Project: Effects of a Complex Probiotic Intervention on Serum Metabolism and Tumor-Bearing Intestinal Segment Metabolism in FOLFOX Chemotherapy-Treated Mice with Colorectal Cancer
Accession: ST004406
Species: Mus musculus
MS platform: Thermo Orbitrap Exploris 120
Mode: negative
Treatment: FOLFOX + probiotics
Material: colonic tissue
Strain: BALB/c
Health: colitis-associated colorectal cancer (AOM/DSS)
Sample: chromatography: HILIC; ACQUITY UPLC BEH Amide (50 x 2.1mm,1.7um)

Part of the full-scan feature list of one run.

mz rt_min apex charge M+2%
798.540 0.60 6.4e5 1 -
659.874 0.60 5.3e5 2 -
301.103 0.60 5.0e5 - -
888.573 0.60 3.6e5 1 -
855.584 0.60 3.3e5 - -
96.624 0.60 3.3e5 - -
355.248 0.60 2.9e5 - -
867.548 0.60 2.9e5 - -
994.561 0.60 2.9e5 - -
796.523 0.60 2.7e5 - -
341.083 0.60 2.7e5 - -
201.112 0.60 2.4e5 - -
811.518 0.60 2.2e5 - -
151.039 0.60 2.1e5 - -
406.192 0.60 2.1e5 - -
83.170 0.61 1.4e6 - -
826.594 0.61 1.3e6 1 -
760.526 0.61 9.7e5 1 -
85.837 0.61 8.6e5 - -
954.565 0.61 8.2e5 - -
450.357 0.61 7.4e5 - -
142.060 0.61 6.8e5 - -
970.561 0.61 6.2e5 1 -
321.090 0.61 6.0e5 - -
145.050 0.61 5.9e5 - -
180.015 0.61 5.4e5 - -
978.568 0.61 4.6e5 - -
199.133 0.61 4.3e5 - -
85.948 0.61 4.0e5 - -
1126.762 0.61 4.0e5 - -
961.551 0.61 3.5e5 - -
132.048 0.61 3.4e5 - -
86.061 0.61 3.3e5 - -
810.507 0.61 2.5e5 - -
201.149 0.61 2.5e5 - -
260.033 0.61 1.9e5 - -
335.106 0.61 1.9e5 - -
736.525 0.62 1.6e6 1 -
778.571 0.62 1.5e6 1 15
843.547 0.62 1.2e6 1 -
80.391 0.62 1.1e6 - -
83.058 0.62 1.1e6 - -
744.495 0.62 9.3e5 1 -
928.552 0.62 8.9e5 - -
963.569 0.62 8.4e5 - -
952.552 0.62 8.3e5 - -
393.226 0.62 7.8e5 1 -
922.537 0.62 7.8e5 1 -
93.398 0.62 7.4e5 - -
83.282 0.62 6.6e5 - -
202.090 0.62 6.0e5 - -
828.609 0.62 5.8e5 1 -
83.394 0.62 5.6e5 - -
708.495 0.62 5.6e5 1 -
935.536 0.62 5.2e5 - -
800.580 0.62 4.6e5 1 -
838.556 0.62 4.3e5 - -
956.580 0.62 4.0e5 - -
1124.749 0.62 3.8e5 1 -
93.509 0.62 3.5e5 - -
733.498 0.62 3.5e5 - -
734.509 0.62 3.4e5 1 -
83.505 0.62 2.8e5 - -
251.128 0.62 2.8e5 - -
809.505 0.62 2.6e5 - -
1128.778 0.62 2.3e5 - -
658.866 0.62 2.0e5 - -
80.502 0.62 1.9e5 - -
183.102 0.62 1.8e5 - -
1074.733 0.63 1.6e6 1 49
155.020 0.63 1.2e6 - -
720.494 0.63 1.2e6 1 -
1100.747 0.63 1.2e6 1 -
1098.734 0.63 1.2e6 1 -
920.524 0.63 9.9e5 1 -
233.117 0.63 8.6e5 - -
339.057 0.63 8.6e5 - -
1102.762 0.63 7.5e5 1 -
911.535 0.63 7.3e5 - -
802.598 0.63 6.2e5 1 -
645.858 0.63 5.6e5 2 -
732.495 0.63 4.4e5 - -
87.838 0.63 3.6e5 - -
493.291 0.63 3.1e5 - -
785.505 0.63 2.8e5 - -
432.207 0.63 2.7e5 - -
93.846 0.63 2.7e5 - -
537.317 0.63 2.6e5 - -
832.602 0.63 2.6e5 - -
93.622 0.63 2.0e5 - -
940.559 0.64 1.6e6 - -
896.526 0.64 1.4e6 1 28
115.040 0.64 1.3e6 - -
794.571 0.64 1.2e6 1 -
786.504 0.64 1.2e6 1 -
941.583 0.64 8.9e5 1 -
179.034 0.64 8.2e5 - -
814.559 0.64 7.7e5 1 -
300.038 0.64 7.6e5 - -
85.171 0.64 7.1e5 - -
912.523 0.64 5.6e5 - -
847.578 0.64 5.6e5 - -
84.723 0.64 5.3e5 - -
1118.758 0.64 4.8e5 1 -
972.576 0.64 4.3e5 1 -
646.864 0.64 4.0e5 2 -
189.112 0.64 3.8e5 - -
694.479 0.64 3.4e5 - -
455.227 0.64 3.3e5 - -
85.283 0.64 3.2e5 - -
189.128 0.64 2.8e5 - -
84.947 0.64 2.8e5 - -
1116.742 0.64 2.6e5 - -
1114.727 0.64 2.6e5 1 -
718.479 0.64 2.5e5 - -
84.835 0.64 2.4e5 - -
87.614 0.64 2.4e5 - -
131.993 0.64 2.2e5 - -
329.174 0.64 2.2e5 - -
478.282 0.64 2.1e5 - -
163.025 0.64 1.9e5 - -
87.949 0.64 1.6e5 - -
256.076 0.65 1.6e6 - -
955.566 0.65 1.0e6 - -
479.276 0.65 9.1e5 1 -
387.193 0.65 7.9e5 - -
981.580 0.65 6.5e5 1 -
744.550 0.65 6.1e5 1 -
703.439 0.65 5.7e5 1 -
535.302 0.65 5.0e5 - -
454.225 0.65 4.9e5 - -
979.565 0.65 4.7e5 - -
467.277 0.65 4.3e5 - -
980.552 0.65 3.7e5 - -
966.573 0.65 3.4e5 - -
736.489 0.65 3.3e5 - -
448.245 0.65 3.2e5 - -
760.488 0.65 3.1e5 - -
635.869 0.65 2.9e5 - -
82.057 0.65 2.9e5 - -
947.558 0.65 2.7e5 - -
339.020 0.65 2.4e5 - -
140.035 0.65 2.0e5 - -
324.217 0.65 1.9e5 - -
672.495 0.65 1.5e5 - -
329.232 0.66 1.6e6 1 -
953.549 0.66 1.2e6 1 -
804.611 0.66 9.5e5 1 -
647.873 0.66 3.6e5 2 -
891.570 0.66 3.5e5 - -
389.190 0.66 2.9e5 - -
165.041 0.66 2.7e5 - -
830.585 0.66 2.7e5 1 -
90.842 0.66 2.6e5 - -
957.580 0.67 1.6e6 1 26
383.242 0.67 1.0e6 1 -
634.865 0.67 8.3e5 2 -
90.731 0.67 5.8e5 - -
90.955 0.67 5.2e5 - -
397.258 0.67 5.0e5 - -
916.553 0.67 4.4e5 - -
481.256 0.67 3.9e5 - -
446.238 0.67 3.2e5 - -
125.060 0.67 2.9e5 - -
392.227 0.67 2.9e5 - -
271.206 0.67 2.5e5 - -
950.580 0.67 2.5e5 - -
91.066 0.67 2.4e5 - -
236.020 0.67 2.3e5 - -
890.544 0.67 1.8e5 - -
918.570 0.67 1.8e5 - -
283.254 0.67 1.6e5 - -
159.102 0.68 1.6e6 - -
929.550 0.68 8.9e5 1 -
290.062 0.68 7.8e5 - -
287.087 0.68 7.5e5 - -
157.086 0.68 6.2e5 - -
633.859 0.68 6.1e5 2 -
621.858 0.68 2.3e5 - -
393.132 0.68 2.3e5 - -
370.076 0.68 2.2e5 - -
263.041 0.68 2.0e5 - -
525.232 0.70 1.6e6 1 -
714.505 0.70 1.5e6 1 -
819.548 0.70 1.2e6 1 -
743.540 0.70 1.0e6 - -
161.081 0.70 6.3e5 - -
294.046 0.70 3.6e5 - -
518.274 0.70 3.5e5 - -
262.069 0.70 3.2e5 - -
531.297 0.70 3.1e5 - -
778.557 0.70 3.1e5 1 -
133.050 0.70 3.1e5 - -
472.290 0.70 3.0e5 - -
892.557 0.70 2.1e5 - -
574.285 0.70 1.9e5 - -
241.216 0.70 1.6e5 - -
74.024 0.70 1.6e5 - -
88.064 0.70 1.4e5 - -
821.562 0.71 1.3e6 1 17
151.061 0.71 1.3e6 - -
439.232 0.71 1.0e6 - -
716.520 0.71 8.0e5 1 -
315.082 0.71 6.3e5 - -
931.571 0.71 5.7e5 - -
933.585 0.71 5.6e5 - -
187.133 0.71 5.2e5 - -
416.154 0.71 4.4e5 - -
804.569 0.71 3.3e5 1 -
700.331 0.71 3.2e5 - -
494.272 0.71 3.0e5 - -
350.144 0.71 2.7e5 - -
354.081 0.71 2.3e5 - -
411.274 0.71 2.3e5 - -
225.112 0.72 1.1e6 - -
256.578 0.72 5.0e5 - -
795.546 0.72 5.0e5 1 -
905.550 0.72 4.5e5 - -
367.098 0.72 4.1e5 - -
305.087 0.72 2.9e5 - -
163.112 0.72 2.2e5 - -
381.125 0.72 2.2e5 - -
469.225 0.72 2.0e5 - -
667.319 0.72 1.9e5 - -
446.274 0.72 1.7e5 - -
870.578 0.72 1.6e5 - -
251.059 0.72 1.6e5 - -
231.076 0.72 1.5e5 - -
228.016 0.72 1.4e5 - -
116.035 0.72 1.4e5 - -
322.113 0.73 9.1e5 1 -
846.576 0.73 7.4e5 - -
293.050 0.73 7.0e5 - -
844.565 0.73 6.8e5 - -
256.083 0.73 6.2e5 - -
948.586 0.73 5.6e5 - -
128.035 0.73 3.7e5 - -
154.014 0.73 3.3e5 - -
872.596 0.73 2.9e5 - -
279.079 0.73 2.6e5 - -
698.313 0.73 2.6e5 - -
470.274 0.73 2.6e5 - -
338.054 0.73 2.5e5 - -
399.128 0.73 1.9e5 - -
289.066 0.73 1.8e5 - -
116.934 0.73 1.7e5 - -
118.014 0.74 1.4e6 - -
172.024 0.74 1.2e6 - -
130.014 0.74 1.2e6 - -
162.040 0.74 7.5e5 - -
260.040 0.74 6.3e5 - -
112.004 0.74 4.5e5 - -
793.534 0.74 4.0e5 - -
934.568 0.74 3.9e5 1 -
280.066 0.74 2.7e5 - -
306.081 0.74 2.0e5 - -
922.569 0.74 2.0e5 - -
303.071 0.74 1.7e5 - -
357.263 0.74 1.5e5 - -
543.242 0.75 9.6e5 1 -
91.055 0.75 8.6e5 - -
947.598 0.75 7.7e5 - -
949.612 0.75 7.5e5 1 -
932.590 0.75 6.7e5 - -
433.217 0.75 6.5e5 - -
135.045 0.75 5.7e5 - -
764.545 0.75 5.0e5 1 -
923.597 0.75 4.4e5 1 -
323.097 0.75 4.2e5 - -
320.097 0.75 3.8e5 - -
416.191 0.75 3.3e5 - -
417.138 0.75 2.5e5 - -
975.626 0.75 2.3e5 - -
971.596 0.75 2.2e5 - -
380.045 0.75 2.2e5 - -
146.024 0.75 2.1e5 - -
904.555 0.75 2.1e5 - -
314.017 0.75 2.1e5 - -
990.588 0.75 1.9e5 - -
973.611 0.75 1.8e5 - -
295.029 0.75 1.8e5 - -
296.991 0.75 1.7e5 - -
730.881 0.75 1.7e5 - -
1014.592 0.75 1.7e5 - -
956.587 0.75 1.5e5 - -
527.245 0.75 1.5e5 - -
250.056 0.76 1.3e6 - -
261.052 0.76 1.2e6 - -
701.312 0.76 7.3e5 1 -
100.012 0.76 6.3e5 - -
363.067 0.76 5.5e5 - -
326.087 0.76 4.1e5 - -
907.571 0.76 3.4e5 - -
324.047 0.76 3.3e5 - -
350.600 0.76 3.1e5 - -
921.581 0.76 2.6e5 - -
484.217 0.76 2.1e5 - -
992.604 0.76 2.0e5 - -
205.028 0.77 9.1e5 - -
351.092 0.77 9.1e5 2 -
699.296 0.77 7.0e5 1 -
346.040 0.77 6.3e5 - -
657.287 0.77 4.1e5 - -
249.062 0.77 3.3e5 - -
511.166 0.77 2.9e5 - -
906.571 0.77 2.7e5 - -
372.059 0.77 2.5e5 - -
908.547 0.77 2.3e5 - -
304.028 0.77 2.3e5 - -
190.026 0.77 1.5e5 - -
450.205 0.77 1.5e5 - -
88.004 0.78 1.1e6 - -
87.012 0.78 5.1e5 - -
275.040 0.78 4.2e5 - -
1013.590 0.78 2.5e5 - -
545.257 0.78 2.4e5 - -
485.201 0.78 2.0e5 - -
1012.593 0.78 1.9e5 - -
1038.610 0.78 1.7e5 - -
159.056 0.78 1.6e5 - -
95.952 0.78 1.4e5 - -
674.314 0.79 1.0e6 - -
112.012 0.79 3.7e5 - -
169.011 0.79 3.4e5 - -
513.200 0.79 3.3e5 - -
251.040 0.79 3.0e5 - -
114.936 0.79 2.9e5 - -
906.532 0.79 2.9e5 - -
94.029 0.79 2.5e5 - -
1036.596 0.79 1.9e5 - -
209.006 0.79 1.8e5 - -
253.991 0.79 1.8e5 - -
1011.576 0.79 1.8e5 - -
447.105 0.79 1.7e5 - -
939.542 0.79 1.5e5 - -
262.019 0.79 1.4e5 - -
124.987 0.79 1.4e5 - -
83.013 0.81 1.1e6 - -
97.004 0.81 5.7e5 - -
677.303 0.81 4.1e5 - -
287.003 0.81 2.4e5 - -
340.069 0.81 2.0e5 - -
271.040 0.81 1.9e5 - -
72.017 0.81 1.6e5 - -
241.046 0.81 1.4e5 - -
145.014 0.82 1.5e6 - -
415.178 0.82 8.8e5 - -
312.002 0.82 3.4e5 - -
316.005 0.82 2.5e5 - -
283.006 0.82 2.0e5 - -
197.006 0.82 1.9e5 - -
244.997 0.82 1.4e5 - -
256.019 0.83 1.4e6 - -
413.162 0.83 8.9e5 - -
143.071 0.83 4.3e5 - -
432.222 0.83 3.9e5 - -
190.007 0.83 2.9e5 - -
605.188 0.83 2.6e5 - -
281.050 0.83 1.7e5 - -
381.030 0.84 1.6e6 1 -
227.091 0.84 9.9e5 - -
175.024 0.84 9.6e5 - -
124.971 0.84 6.1e5 - -
668.302 0.84 4.5e5 - -
671.301 0.84 3.8e5 - -
321.081 0.84 3.1e5 - -
379.014 0.84 2.5e5 - -
82.954 0.84 2.5e5 - -
456.221 0.84 1.8e5 - -
585.253 0.84 1.7e5 - -
171.986 0.84 1.6e5 - -
471.106 0.84 1.6e5 - -
1148.634 0.84 1.5e5 - -
315.001 0.85 1.4e6 - -
703.328 0.85 5.5e5 1 -
561.252 0.85 4.0e5 - -
305.012 0.85 3.3e5 - -
355.065 0.85 3.0e5 - -
956.605 0.85 3.0e5 - -
145.086 0.85 2.1e5 - -
272.943 0.85 1.9e5 - -
135.066 0.85 1.7e5 - -
210.043 0.85 1.6e5 - -
330.012 0.85 1.6e5 - -
173.118 0.86 1.5e6 - -
198.028 0.86 1.4e6 - -
290.944 0.86 1.1e6 1 -
433.025 0.86 1.0e6 - -
393.028 0.86 1.0e6 - -
471.240 0.86 5.7e5 - -
121.999 0.86 4.3e5 - -
307.029 0.86 4.1e5 - -
287.015 0.86 3.7e5 - -
954.593 0.86 2.8e5 - -
139.002 0.86 2.8e5 - -
333.007 0.86 2.7e5 - -
426.029 0.86 2.6e5 - -
339.038 0.86 2.6e5 - -
167.020 0.86 2.6e5 - -
114.936 0.86 2.5e5 - -
